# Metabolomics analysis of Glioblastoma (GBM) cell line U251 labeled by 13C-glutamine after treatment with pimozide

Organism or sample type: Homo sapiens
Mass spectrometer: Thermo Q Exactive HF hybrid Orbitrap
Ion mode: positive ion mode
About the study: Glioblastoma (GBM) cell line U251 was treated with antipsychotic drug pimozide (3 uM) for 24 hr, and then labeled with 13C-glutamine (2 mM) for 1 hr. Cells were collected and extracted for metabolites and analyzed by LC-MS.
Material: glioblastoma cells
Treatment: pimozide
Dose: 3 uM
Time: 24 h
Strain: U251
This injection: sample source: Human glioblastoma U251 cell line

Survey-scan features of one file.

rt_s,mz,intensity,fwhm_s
252,404.227,1.8e5,19
252,623.190,5.1e5,14
252,204.063,2.7e5,9
252,494.295,2.0e5,14
252,620.172,1.8e5,15
252,244.190,1.6e5,8
253,406.242,2.0e5,19
253,455.267,1.8e5,8
254,190.053,1.8e5,2
254,436.254,2.0e5,24
254,510.290,1.7e5,11
255,197.001,3.8e5,21
255,402.357,2.6e5,2
255,186.034,2.4e5,21
255,392.227,4.7e5,21
255,512.306,2.8e5,11
255,302.214,1.8e5,3
255,362.216,1.7e5,18
255,450.269,3.0e5,20
255,468.279,2.7e5,11
255,524.306,2.3e5,10
255,376.232,2.0e5,28
255,174.022,4.9e5,2
256,173.985,2.6e5,25
257,210.089,1.1e6,2
257,116.143,2.8e5,2
258,260.185,3.5e5,1
258,258.279,7.6e5,1
258,128.107,5.7e5,1
258,302.305,4.4e5,1
258,177.041,1.8e5,4
259,272.258,3.9e5,1
259,82.810,1.7e5,1
259,198.127,5.9e5,2
259,260.221,2.1e5,1
259,146.154,2.4e5,1
259,307.122,3.9e5,1
259,332.188,4.4e5,3
259,528.301,1.9e5,12
260,221.148,1.1e6,1
260,74.167,2.1e5,1
260,88.112,3.9e5,2
261,188.128,2.6e5,20
261,210.110,1.9e5,9
261,232.136,4.6e5,3
261,260.167,2.2e5,4
262,170.117,3.2e5,10
263,435.161,1.9e5,10
264,282.119,9.8e5,14
265,74.096,3.7e5,13
265,202.180,7.1e5,20
265,124.039,1.7e5,2
266,341.156,1.7e5,14
267,290.141,2.4e5,3
267,218.121,2.7e5,5
267,388.022,1.7e5,1
267,453.171,2.6e5,9
267,306.190,1.8e5,2
268,343.172,1.8e5,1
268,323.079,1.1e6,11
268,360.032,3.0e5,8
268,222.112,2.1e5,1
268,239.175,2.0e5,3
268,665.124,1.9e5,1
268,192.069,1.2e6,3
268,262.164,1.9e5,30
268,60.081,4.7e5,11
268,150.058,2.3e5,2
268,144.065,5.2e5,3
268,214.050,3.3e5,2
268,120.102,1.7e5,4
269,174.058,1.7e5,3
269,357.151,2.2e5,3
269,304.065,3.6e5,10
269,213.068,1.7e5,0
270,143.118,1.1e6,4
270,366.039,3.1e5,12
270,329.156,3.7e5,28
270,104.409,2.4e5,3
270,106.110,7.5e5,9
270,103.806,2.5e5,3
270,361.125,2.4e5,37
270,794.599,1.8e5,2
270,100.021,1.2e6,7
271,324.081,2.5e5,2
271,121.101,1.6e5,2
271,109.101,2.5e5,1
271,345.061,2.2e5,1
271,74.060,3.3e5,24
271,147.030,1.1e6,6
272,148.023,9.5e5,7
272,300.201,1.8e5,17
272,345.130,1.7e5,13
273,808.580,4.6e5,6
273,366.211,2.3e5,17
273,812.608,1.9e5,4
273,88.112,1.1e6,18
273,84.044,2.2e5,19
273,810.594,3.1e5,5
273,247.166,1.9e5,10
